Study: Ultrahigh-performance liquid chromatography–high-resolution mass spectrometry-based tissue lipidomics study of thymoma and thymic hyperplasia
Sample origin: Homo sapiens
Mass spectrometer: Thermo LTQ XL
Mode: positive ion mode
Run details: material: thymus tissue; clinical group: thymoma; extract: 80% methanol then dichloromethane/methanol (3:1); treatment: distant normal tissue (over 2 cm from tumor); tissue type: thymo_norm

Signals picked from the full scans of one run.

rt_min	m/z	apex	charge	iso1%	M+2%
14.61	784.664	3.1e4	1	46	9
14.61	732.610	1.3e4	1	42	-
14.61	1122.785	7.9e3	1	84	-
14.61	634.624	4.7e3	-	-	-
14.61	925.785	3.5e3	-	-	-
14.61	429.347	3.4e3	-	-	-
14.61	659.625	3.2e3	-	-	-
14.63	815.698	4.5e4	1	45	11
14.63	766.653	2.0e4	1	53	-
14.63	954.773	8.7e3	-	-	-
14.63	593.595	6.4e3	1	52	-
14.63	152.070	3.6e3	-	-	-
14.63	962.798	3.3e3	-	-	-
14.65	660.638	2.7e4	1	43	20
14.65	740.636	7.6e3	-	-	-
14.65	638.653	6.3e3	-	-	-
14.65	532.543	4.3e3	-	-	-
14.67	794.684	2.9e4	1	56	14
14.67	1045.846	7.4e3	1	66	-
14.67	926.740	6.1e3	1	54	-
14.67	829.704	4.1e3	-	-	-
14.68	572.486	1.4e4	1	37	-
14.68	955.775	5.2e3	-	-	-
14.68	886.244	3.4e3	-	-	-
14.68	990.792	3.2e3	-	-	-
14.70	789.683	6.2e4	1	43	8
14.70	860.269	5.4e4	1	65	45
14.70	792.668	1.6e4	1	39	-
14.70	883.247	1.1e4	1	72	-
14.70	196.744	8.3e3	-	-	-
14.70	924.782	5.9e3	-	-	-
14.70	769.671	3.8e3	-	-	-
14.70	280.096	3.2e3	-	-	-
14.72	820.699	1.8e4	1	61	12
14.72	834.213	3.5e3	-	-	-
14.74	846.618	1.7e4	-	-	-
14.74	950.799	9.5e3	1	79	-
14.74	710.515	7.1e3	-	-	-
14.74	923.771	4.3e3	-	-	-
14.74	977.816	4.0e3	1	96	-
